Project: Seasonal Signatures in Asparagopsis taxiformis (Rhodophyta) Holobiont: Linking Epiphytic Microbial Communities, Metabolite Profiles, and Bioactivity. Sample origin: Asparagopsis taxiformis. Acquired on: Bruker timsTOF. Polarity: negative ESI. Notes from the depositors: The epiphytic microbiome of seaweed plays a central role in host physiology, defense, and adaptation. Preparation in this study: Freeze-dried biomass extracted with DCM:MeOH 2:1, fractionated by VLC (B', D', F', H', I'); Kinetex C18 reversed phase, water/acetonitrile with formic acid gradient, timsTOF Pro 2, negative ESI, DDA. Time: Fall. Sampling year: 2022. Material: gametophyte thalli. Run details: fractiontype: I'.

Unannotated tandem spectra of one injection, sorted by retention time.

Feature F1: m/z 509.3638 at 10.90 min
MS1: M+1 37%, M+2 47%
#m/e  rel. int. (%)
126.906  100

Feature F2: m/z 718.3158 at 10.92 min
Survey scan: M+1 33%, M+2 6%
#m/e  rel. int. (%)
578.272  3
314.300  3
313.293  25
312.291  100

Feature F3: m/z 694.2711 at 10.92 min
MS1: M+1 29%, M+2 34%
#m/e  rel. int. (%)
677.448  92
675.473  90
116.931  100

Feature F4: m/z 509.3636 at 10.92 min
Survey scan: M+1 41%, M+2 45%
#m/e  rel. int. (%)
363.184  100
269.251  82

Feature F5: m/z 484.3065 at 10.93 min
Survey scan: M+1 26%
#m/e  rel. int. (%)
312.291  100

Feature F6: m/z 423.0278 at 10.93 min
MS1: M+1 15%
#m/e  rel. int. (%)
423.423  100

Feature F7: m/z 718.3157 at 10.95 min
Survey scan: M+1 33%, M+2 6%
#m/e  rel. int. (%)
579.269  2
578.273  2
314.297  2
313.294  16
312.291  100
292.983  2

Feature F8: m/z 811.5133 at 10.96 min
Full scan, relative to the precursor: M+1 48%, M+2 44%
#m/e  rel. int. (%)
811.517  100
126.906  32

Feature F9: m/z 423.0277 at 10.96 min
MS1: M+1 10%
#m/e  rel. int. (%)
366.166  100

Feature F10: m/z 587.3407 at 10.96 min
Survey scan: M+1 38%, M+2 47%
#m/e  rel. int. (%)
540.275  21
534.358  40
534.337  25
533.353  100
310.241  21
255.234  32
112.986  45

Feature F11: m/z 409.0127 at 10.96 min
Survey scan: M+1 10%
#m/e  rel. int. (%)
391.254  82
389.256  100

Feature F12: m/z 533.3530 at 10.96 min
#m/e  rel. int. (%)
533.353  7
475.387  10
474.387  31
473.385  100

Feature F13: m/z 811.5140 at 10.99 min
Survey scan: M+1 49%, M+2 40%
#m/e  rel. int. (%)
811.514  100
329.289  5
161.101  8
126.905  4

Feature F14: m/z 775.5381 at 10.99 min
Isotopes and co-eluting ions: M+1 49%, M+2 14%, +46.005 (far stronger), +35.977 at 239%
#m/e  rel. int. (%)
775.538  2
773.527  8
537.303  6
492.319  3
491.315  3
302.220  15
301.218  100
281.248  5
256.235  8
255.234  57
253.219  2
253.091  5
248.811  2
235.083  3
126.906  8
115.077  3

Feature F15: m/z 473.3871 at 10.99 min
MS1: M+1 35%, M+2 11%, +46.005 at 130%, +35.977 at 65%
#m/e  rel. int. (%)
473.386  100
457.357  8
387.280  6
219.087  18

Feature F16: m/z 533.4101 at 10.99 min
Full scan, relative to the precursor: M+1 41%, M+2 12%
#m/e  rel. int. (%)
475.387  8
474.387  37
473.386  100
219.085  3

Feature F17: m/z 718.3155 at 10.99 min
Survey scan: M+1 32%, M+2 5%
#m/e  rel. int. (%)
578.270  3
313.296  25
312.292  100

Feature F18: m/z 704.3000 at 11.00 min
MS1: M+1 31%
#m/e  rel. int. (%)
644.577  11
643.576  51
642.577  92
641.569  23
641.547  7
313.294  10
313.279  7
312.292  100
126.906  22

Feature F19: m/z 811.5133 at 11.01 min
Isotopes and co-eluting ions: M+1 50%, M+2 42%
#m/e  rel. int. (%)
811.515  100
126.906  18

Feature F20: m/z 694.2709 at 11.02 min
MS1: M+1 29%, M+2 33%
#m/e  rel. int. (%)
364.185  100

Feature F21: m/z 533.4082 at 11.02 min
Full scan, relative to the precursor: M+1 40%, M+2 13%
#m/e  rel. int. (%)
475.387  7
474.389  33
473.386  100

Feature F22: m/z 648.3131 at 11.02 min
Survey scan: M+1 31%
#m/e  rel. int. (%)
612.336  85
112.987  100
100.004  75

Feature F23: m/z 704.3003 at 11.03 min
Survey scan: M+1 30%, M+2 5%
#m/e  rel. int. (%)
644.584  16
643.578  39
642.576  100
641.582  23
313.293  15
312.292  56
126.906  24
109.066  7

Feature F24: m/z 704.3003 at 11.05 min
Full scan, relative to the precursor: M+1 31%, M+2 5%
#m/e  rel. int. (%)
644.578  12
643.577  32
642.578  100
641.574  22
313.293  7
312.292  46
126.905  16

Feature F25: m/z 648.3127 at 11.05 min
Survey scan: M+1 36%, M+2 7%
#m/e  rel. int. (%)
611.354  86
255.234  100

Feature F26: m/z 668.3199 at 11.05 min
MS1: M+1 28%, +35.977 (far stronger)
#m/e  rel. int. (%)
195.100  100

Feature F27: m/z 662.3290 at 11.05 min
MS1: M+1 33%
#m/e  rel. int. (%)
618.491  26
618.411  14
617.485  100
601.454  99
531.374  67
364.183  16
363.187  55
126.906  25

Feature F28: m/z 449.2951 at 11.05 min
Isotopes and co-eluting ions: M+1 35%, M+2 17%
#m/e  rel. int. (%)
435.261  7
434.266  16
433.265  48
365.183  6
364.187  35
363.184  100

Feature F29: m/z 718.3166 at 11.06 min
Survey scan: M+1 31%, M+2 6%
#m/e  rel. int. (%)
578.259  4
313.295  24
312.291  100

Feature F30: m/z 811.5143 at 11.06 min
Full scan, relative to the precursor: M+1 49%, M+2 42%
#m/e  rel. int. (%)
811.512  100
126.906  14

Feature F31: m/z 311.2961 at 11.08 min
#m/e  rel. int. (%)
311.297  100
264.267  11

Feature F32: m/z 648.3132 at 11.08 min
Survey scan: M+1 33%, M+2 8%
#m/e  rel. int. (%)
311.291  90
115.039  74
100.004  100

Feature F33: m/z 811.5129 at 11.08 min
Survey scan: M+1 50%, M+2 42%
#m/e  rel. int. (%)
811.515  100
161.099  9
126.905  33

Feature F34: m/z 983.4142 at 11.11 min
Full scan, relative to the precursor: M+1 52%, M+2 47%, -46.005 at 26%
#m/e  rel. int. (%)
983.417  2
126.905  100

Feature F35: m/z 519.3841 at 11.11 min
#m/e  rel. int. (%)
475.395  4
475.378  5
474.388  32
473.385  100
423.427  4
189.999  4
161.097  5

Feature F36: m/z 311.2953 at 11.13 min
#m/e  rel. int. (%)
311.295  100
264.270  11

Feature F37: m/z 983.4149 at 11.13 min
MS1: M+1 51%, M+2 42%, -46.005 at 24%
#m/e  rel. int. (%)
126.905  100

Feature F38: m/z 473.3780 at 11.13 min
#m/e  rel. int. (%)
457.353  83
312.299  38
311.293  44
219.089  100

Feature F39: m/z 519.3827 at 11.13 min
#m/e  rel. int. (%)
475.386  7
474.389  31
473.383  100
419.253  4

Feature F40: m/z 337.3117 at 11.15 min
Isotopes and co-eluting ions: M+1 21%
#m/e  rel. int. (%)
337.310  100

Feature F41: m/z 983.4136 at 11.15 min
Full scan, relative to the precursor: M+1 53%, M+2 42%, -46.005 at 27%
#m/e  rel. int. (%)
983.417  3
126.905  100

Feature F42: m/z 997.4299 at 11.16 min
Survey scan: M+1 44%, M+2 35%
#m/e  rel. int. (%)
126.905  100

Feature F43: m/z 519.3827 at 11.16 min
#m/e  rel. int. (%)
475.386  13
474.390  65
473.386  100
423.421  8

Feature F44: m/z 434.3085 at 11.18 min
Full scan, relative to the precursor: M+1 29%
#m/e  rel. int. (%)
337.311  100

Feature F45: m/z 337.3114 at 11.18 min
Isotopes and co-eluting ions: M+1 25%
#m/e  rel. int. (%)
337.312  100

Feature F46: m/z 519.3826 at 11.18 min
#m/e  rel. int. (%)
475.385  7
474.386  41
474.343  6
473.386  100

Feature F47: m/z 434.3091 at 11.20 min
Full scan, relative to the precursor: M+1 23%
#m/e  rel. int. (%)
339.316  38
312.293  49
139.021  100

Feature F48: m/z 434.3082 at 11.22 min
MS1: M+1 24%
#m/e  rel. int. (%)
337.312  100
312.292  100

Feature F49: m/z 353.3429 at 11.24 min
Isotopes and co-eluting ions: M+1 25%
#m/e  rel. int. (%)
353.346  100

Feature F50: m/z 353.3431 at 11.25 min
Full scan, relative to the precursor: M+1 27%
#m/e  rel. int. (%)
353.343  100
306.202  9

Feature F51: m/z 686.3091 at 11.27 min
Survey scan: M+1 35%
#m/e  rel. int. (%)
642.576  16
641.573  100
641.477  10
312.284  11

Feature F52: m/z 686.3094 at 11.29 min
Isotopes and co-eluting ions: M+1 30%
#m/e  rel. int. (%)
642.578  75
641.573  100
355.353  25
313.295  21
312.292  35
131.943  21

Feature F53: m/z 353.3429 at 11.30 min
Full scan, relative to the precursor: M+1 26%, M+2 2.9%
#m/e  rel. int. (%)
353.343  100
299.044  4

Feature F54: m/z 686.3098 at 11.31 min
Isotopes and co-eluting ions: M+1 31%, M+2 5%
#m/e  rel. int. (%)
642.577  39
641.575  100
354.348  32
313.291  17
312.293  20

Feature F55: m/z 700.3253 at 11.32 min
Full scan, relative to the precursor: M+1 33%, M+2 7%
#m/e  rel. int. (%)
642.578  30
641.573  100
496.281  9
476.281  5
313.298  8
313.287  8
312.290  34
305.006  7

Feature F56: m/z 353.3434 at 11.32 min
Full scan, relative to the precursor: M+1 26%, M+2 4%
#m/e  rel. int. (%)
353.343  100

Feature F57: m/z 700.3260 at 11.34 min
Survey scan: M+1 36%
#m/e  rel. int. (%)
654.601  11
642.578  39
642.555  13
641.575  100
516.295  7
496.270  6
476.273  15
456.265  15
367.159  9
314.296  7
313.294  9
312.290  67

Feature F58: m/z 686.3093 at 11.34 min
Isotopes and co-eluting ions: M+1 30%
#m/e  rel. int. (%)
642.577  16
641.572  100
575.491  13

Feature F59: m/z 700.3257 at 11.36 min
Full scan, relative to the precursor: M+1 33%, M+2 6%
#m/e  rel. int. (%)
654.611  7
642.572  16
641.572  100
516.298  7
496.281  9
476.278  8
313.298  13
312.293  36
305.004  7
264.992  18

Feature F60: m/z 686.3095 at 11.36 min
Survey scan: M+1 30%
#m/e  rel. int. (%)
642.576  40
641.574  100
312.289  38
264.991  33
